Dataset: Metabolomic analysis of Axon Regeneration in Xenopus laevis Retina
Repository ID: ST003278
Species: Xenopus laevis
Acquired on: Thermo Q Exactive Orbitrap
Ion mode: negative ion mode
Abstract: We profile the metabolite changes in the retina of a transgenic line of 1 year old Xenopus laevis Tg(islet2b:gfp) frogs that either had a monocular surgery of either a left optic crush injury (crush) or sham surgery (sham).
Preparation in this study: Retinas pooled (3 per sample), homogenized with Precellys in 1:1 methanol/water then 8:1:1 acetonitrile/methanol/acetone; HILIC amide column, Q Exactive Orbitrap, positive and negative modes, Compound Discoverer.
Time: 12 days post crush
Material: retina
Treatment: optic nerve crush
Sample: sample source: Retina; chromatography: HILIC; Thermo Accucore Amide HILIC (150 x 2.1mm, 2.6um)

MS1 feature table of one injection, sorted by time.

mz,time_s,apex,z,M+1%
226.801,104,2.0e4,-,-
214.879,104,2.0e4,-,-
179.902,104,2.0e4,-,-
146.891,104,2.0e4,-,-
158.978,104,1.9e4,-,-
197.889,104,1.8e4,-,-
102.956,104,1.8e4,-,-
138.019,104,1.7e4,-,-
146.965,104,1.7e4,-,-
161.841,104,1.6e4,-,-
145.941,104,1.5e4,-,-
167.900,104,1.5e4,-,-
405.205,104,1.5e4,-,-
100.903,104,1.4e4,-,-
156.873,104,1.3e4,-,-
87.709,104,8.6e3,-,-
113.002,104,6.1e3,-,-
235.926,105,7.5e4,-,-
118.013,105,4.9e4,-,-
336.859,105,4.7e4,-,-
258.916,105,2.5e4,-,-
191.928,105,1.7e4,-,-
174.864,105,1.6e4,-,-
386.841,105,1.4e4,-,-
154.923,105,1.4e4,-,-
230.766,105,1.3e4,-,-
384.936,105,1.3e4,-,-
225.897,105,1.2e4,-,-
236.080,105,1.2e4,-,-
335.862,105,1.1e4,-,-
178.904,105,1.1e4,-,-
376.812,105,9.2e3,-,-
124.954,105,8.4e3,-,-
789.398,105,8.0e3,-,-
182.899,105,7.8e3,-,-
311.956,105,7.0e3,-,-
200.913,105,6.5e3,-,-
227.894,105,6.1e3,-,-
87.708,105,5.6e3,-,-
125.899,108,2.6e5,-,-
227.793,108,2.4e5,-,-
312.731,108,1.7e5,1,6
125.898,108,1.6e5,-,-
244.807,108,1.6e5,-,-
142.896,108,1.6e5,-,-
246.805,108,1.3e5,-,-
386.075,108,1.1e5,1,15
310.733,108,1.0e5,-,-
127.896,108,7.5e4,-,-
168.989,108,6.9e4,-,-
107.993,108,6.1e4,-,-
146.907,108,6.1e4,-,-
248.802,108,5.1e4,-,-
144.894,108,4.9e4,-,-
188.933,108,4.5e4,-,-
316.727,108,4.3e4,-,-
212.834,108,4.3e4,-,-
229.791,108,4.0e4,-,-
214.833,108,2.9e4,-,-
158.870,108,2.8e4,-,-
267.748,108,2.5e4,-,-
132.870,108,2.5e4,-,-
148.906,108,2.4e4,-,-
233.827,108,2.1e4,-,-
107.985,108,2.0e4,-,-
595.326,108,1.9e4,-,-
231.829,108,1.7e4,-,-
232.764,108,1.7e4,-,-
180.813,108,1.6e4,-,-
352.073,108,1.6e4,-,-
269.746,108,1.5e4,-,-
308.964,108,1.5e4,-,-
216.830,108,1.5e4,-,-
160.867,108,1.4e4,-,-
318.724,108,1.4e4,-,-
368.084,108,1.4e4,-,-
139.896,108,1.3e4,-,-
265.750,108,1.3e4,-,-
187.839,108,1.2e4,-,-
194.924,108,1.2e4,-,-
318.798,108,1.1e4,-,-
296.997,108,1.0e4,-,-
160.868,108,1.0e4,-,-
250.800,108,9.4e3,-,-
325.833,108,8.4e3,-,-
237.795,108,8.3e3,-,-
162.865,108,8.2e3,-,-
350.008,108,8.1e3,-,-
269.811,108,7.8e3,-,-
159.878,108,7.6e3,-,-
201.821,108,7.6e3,-,-
215.868,108,7.3e3,-,-
239.793,108,6.6e3,-,-
235.825,108,6.4e3,-,-
141.893,108,6.3e3,-,-
141.894,108,6.2e3,-,-
224.982,108,6.2e3,-,-
337.081,108,6.0e3,-,-
82.971,110,1.8e5,-,-
144.991,110,9.0e4,-,-
68.994,110,8.2e4,-,-
178.977,110,6.0e4,-,-
194.988,110,5.6e4,-,-
210.884,110,1.2e4,-,-
189.892,110,9.5e3,-,-
228.829,110,6.5e3,-,-
207.918,112,1.6e4,-,-
173.108,112,6.4e3,-,-
253.773,112,6.2e3,-,-
245.947,112,6.2e3,-,-
224.913,112,5.9e3,-,-
156.056,114,8.7e4,-,-
172.111,114,3.0e4,-,-
172.096,114,2.1e4,-,-
135.075,114,1.7e4,-,-
134.860,114,1.7e4,-,-
172.066,114,1.6e4,-,-
89.023,114,1.4e4,-,-
134.868,114,1.1e4,-,-
172.098,114,1.0e4,-,-
223.002,114,1.0e4,-,-
240.855,114,7.5e3,-,-
288.088,114,7.5e3,-,-
179.863,114,7.5e3,-,-
165.019,114,6.7e3,-,-
218.129,114,5.9e3,-,-
112.972,114,5.8e3,-,-
187.860,115,2.6e5,-,-
173.084,115,2.2e5,-,-
189.857,115,1.6e5,-,-
174.094,115,1.1e5,-,-
172.083,115,8.2e4,-,-
172.092,115,6.4e4,-,-
105.959,115,4.6e4,-,-
138.005,115,3.1e4,-,-
191.854,115,2.2e4,-,-
158.978,115,2.1e4,-,-
214.880,115,1.9e4,-,-
391.189,116,2.5e5,1,22
137.008,116,1.9e5,-,-
172.083,116,1.3e5,-,-
180.972,116,1.2e5,-,-
381.160,116,1.2e5,-,-
248.960,116,9.6e4,-,-
128.959,116,7.9e4,-,-
158.846,116,7.2e4,-,-
164.004,116,6.8e4,-,-
129.975,116,6.1e4,-,-
224.803,116,4.6e4,-,-
316.948,116,3.7e4,-,-
102.956,116,3.0e4,-,-
162.840,116,2.9e4,-,-
314.112,116,2.4e4,-,-
218.088,116,2.3e4,-,-
196.946,116,2.3e4,-,-
163.839,116,2.3e4,-,-
146.965,116,2.2e4,-,-
172.109,116,2.2e4,-,-
220.097,116,1.8e4,-,-
209.061,116,1.8e4,-,-
321.103,116,1.7e4,-,-
87.712,116,1.7e4,-,-
248.887,116,1.6e4,-,-
87.711,116,1.2e4,-,-
423.223,116,1.2e4,-,-
87.710,116,1.2e4,-,-
308.171,116,1.1e4,-,-
233.219,116,8.4e3,-,-
255.771,116,8.3e3,-,-
188.861,116,7.9e3,-,-
139.006,116,7.8e3,-,-
112.996,116,5.7e3,-,-
143.864,116,5.4e3,-,-
82.971,117,1.6e5,-,-
112.982,118,1.6e4,-,-
138.859,121,2.7e5,-,-
159.869,121,2.6e5,-,-
82.971,121,2.6e5,-,-
178.880,121,2.5e5,-,-
201.802,121,2.3e5,-,-
189.858,121,2.1e5,-,-
180.899,121,1.8e5,-,-
172.091,121,1.8e5,-,-
345.184,121,1.5e5,1,17
172.084,121,1.4e5,-,-
148.007,121,1.3e5,-,-
142.896,121,1.3e5,-,-
170.870,121,1.3e5,-,-
381.160,121,1.1e5,1,16
193.815,121,1.1e5,-,-
305.964,121,1.1e5,-,-
82.953,121,1.1e5,-,-
180.972,121,1.0e5,-,-
180.878,121,9.9e4,-,-
172.867,121,9.7e4,-,-
135.970,121,9.5e4,-,-
186.001,121,9.2e4,-,-
158.846,121,9.0e4,-,-
307.961,121,8.8e4,-,-
189.931,121,8.4e4,-,-
128.959,121,7.7e4,-,-
191.000,121,7.5e4,-,-
236.087,121,7.4e4,-,-
178.815,121,6.8e4,-,-
107.993,121,6.8e4,-,-
257.819,121,6.1e4,-,-
231.071,121,5.9e4,-,-
138.005,121,5.9e4,-,-
102.956,121,5.6e4,-,-
205.839,121,5.5e4,-,-
248.961,121,5.2e4,-,-
336.078,121,5.0e4,-,-
224.803,121,4.8e4,-,-
422.230,121,4.6e4,-,-
166.832,121,4.6e4,-,-
255.822,121,4.5e4,-,-
132.870,121,4.5e4,-,-
161.842,121,4.1e4,-,-
163.839,121,4.1e4,-,-
84.950,121,4.0e4,-,-
218.817,121,3.7e4,-,-
146.907,121,3.6e4,-,-
309.959,121,3.5e4,-,-
158.978,121,3.5e4,-,-
118.004,121,3.4e4,-,-
129.975,121,3.3e4,-,-
264.136,121,3.3e4,-,-
188.933,121,3.2e4,-,-
156.996,121,3.2e4,-,-
172.148,121,3.0e4,-,-
220.814,121,3.0e4,-,-
316.948,121,2.9e4,-,-
191.855,121,2.6e4,-,-
185.865,121,2.6e4,-,-
100.904,121,2.5e4,-,-
209.833,121,2.5e4,-,-
226.801,121,2.4e4,-,-
418.081,121,2.4e4,-,-
135.075,121,2.3e4,-,-
172.100,121,2.3e4,-,-
138.019,121,2.3e4,-,-
104.953,121,2.2e4,-,-
261.144,121,2.2e4,-,-
170.943,121,2.2e4,-,-
203.799,121,2.2e4,-,-
75.007,121,2.1e4,-,-
179.902,121,2.1e4,-,-
92.927,121,2.0e4,-,-
169.873,121,2.0e4,-,-
218.088,121,1.9e4,-,-
174.864,121,1.9e4,-,-
166.004,121,1.9e4,-,-
236.081,121,1.8e4,-,-
224.077,121,1.8e4,-,-
387.231,121,1.7e4,-,-
88.003,121,1.7e4,-,-
209.004,121,1.6e4,-,-
158.071,121,1.6e4,-,-
145.050,121,1.6e4,-,-
259.816,121,1.6e4,-,-
110.933,121,1.5e4,-,-
263.115,121,1.4e4,-,-
87.008,121,1.4e4,-,-
293.176,121,1.4e4,-,-
432.097,121,1.3e4,-,-
105.018,121,1.3e4,-,-
251.115,121,1.2e4,-,-
238.093,121,1.2e4,-,-
92.974,121,1.2e4,-,-
241.758,121,1.2e4,-,-
300.031,121,1.1e4,-,-
486.069,121,1.1e4,-,-
233.112,121,1.1e4,-,-
139.896,121,1.1e4,-,-
119.946,121,1.1e4,-,-
222.811,121,1.0e4,-,-
126.904,121,9.8e3,-,-
216.877,121,9.3e3,-,-
131.035,121,9.2e3,-,-
91.876,121,8.9e3,-,-
279.056,121,8.6e3,-,-
441.681,121,8.5e3,-,-
428.122,121,7.5e3,-,-
439.684,121,7.5e3,-,-
266.070,121,7.1e3,-,-
323.014,121,6.9e3,-,-
518.074,121,6.9e3,-,-
243.755,121,6.6e3,-,-
443.679,121,6.4e3,-,-
116.927,121,6.3e3,-,-
240.993,121,6.1e3,-,-
242.990,121,6.0e3,-,-
192.954,121,5.4e3,-,-
329.131,121,5.3e3,-,-
218.987,121,5.2e3,-,-
118.991,121,5.1e3,-,-
247.810,121,5.1e3,-,-
144.991,122,9.5e4,1,5
68.994,122,6.5e4,-,-
387.026,122,7.4e3,-,-
210.900,123,5.2e3,-,-
139.001,124,1.4e5,-,-
171.870,125,1.3e4,-,-
159.065,125,5.3e3,-,-
172.065,127,1.6e4,-,-
123.901,128,2.2e5,-,-
138.859,128,1.7e5,-,-
180.899,128,1.4e5,-,-
125.899,128,1.0e5,-,-
189.931,128,8.6e4,-,-
146.938,128,8.1e4,-,-
125.898,128,6.7e4,-,-
82.953,128,6.1e4,-,-
118.013,128,4.5e4,-,-
176.817,128,4.0e4,-,-
336.859,128,3.5e4,-,-
789.398,128,2.2e4,-,-
419.221,128,1.8e4,-,-
316.948,128,1.8e4,-,-
126.880,128,1.7e4,-,-
212.834,128,1.6e4,-,-
194.924,128,1.2e4,-,-
306.967,128,1.2e4,-,-
172.101,128,1.1e4,-,-
315.734,128,1.1e4,-,-
264.935,128,1.0e4,-,-
87.710,128,9.8e3,-,-
210.071,128,9.1e3,-,-
172.105,128,8.5e3,-,-
173.108,128,8.3e3,-,-
172.047,128,7.8e3,-,-
172.112,128,7.7e3,-,-
215.868,128,7.5e3,-,-
312.172,128,6.7e3,-,-
309.067,128,6.2e3,-,-
135.970,129,5.5e4,-,-
68.994,129,4.9e4,-,-
112.982,129,1.3e4,-,-
164.835,130,2.4e5,-,-
123.901,130,2.0e5,-,-
180.972,130,9.6e4,-,-
107.993,130,7.6e4,-,-
172.090,130,7.4e4,-,-
128.959,130,6.7e4,-,-
248.961,130,4.9e4,-,-
102.956,130,4.6e4,-,-
129.975,130,3.9e4,-,-
146.965,130,1.4e4,-,-
87.707,130,7.1e3,-,-
325.833,130,7.0e3,-,-
223.793,130,6.8e3,-,-
170.071,130,6.6e3,-,-
230.766,130,6.2e3,-,-
177.865,133,2.7e4,-,-
158.870,133,1.6e4,-,-
228.799,133,8.0e3,-,-
187.861,134,3.9e4,-,-
231.829,134,1.3e4,-,-
81.977,134,7.7e3,-,-
173.084,135,2.8e5,-,-
138.859,135,2.7e5,-,-
123.901,135,2.5e5,-,-
187.860,135,2.5e5,-,-
159.869,135,2.2e5,-,-
391.189,135,2.1e5,-,-
82.971,135,2.0e5,-,-
189.857,135,1.6e5,-,-
180.899,135,1.6e5,-,-
139.001,135,1.4e5,-,-
146.938,135,1.3e5,-,-
345.184,135,1.1e5,1,24
148.006,135,1.1e5,-,-
142.896,135,9.9e4,-,-
235.926,135,9.6e4,-,-
170.870,135,9.6e4,-,-
305.963,135,9.5e4,-,-
189.931,135,9.5e4,-,-
68.994,135,8.5e4,-,-
178.815,135,6.1e4,-,-
107.993,135,6.1e4,-,-
158.846,135,5.6e4,-,-
121.912,135,4.9e4,-,-
312.731,135,4.9e4,1,20
176.817,135,4.4e4,-,-
127.896,135,3.9e4,-,-
264.136,135,3.7e4,-,-
138.005,135,3.5e4,-,-
287.152,135,3.5e4,-,-
310.733,135,3.4e4,-,-
128.958,135,3.4e4,-,-
309.959,135,3.0e4,-,-
179.902,135,2.8e4,-,-
145.941,135,2.5e4,-,-
138.019,135,2.4e4,-,-
167.900,135,2.3e4,-,-
316.727,135,2.2e4,-,-
148.906,135,2.1e4,-,-
180.812,135,2.0e4,-,-
405.205,135,1.6e4,-,-
214.833,135,1.3e4,-,-
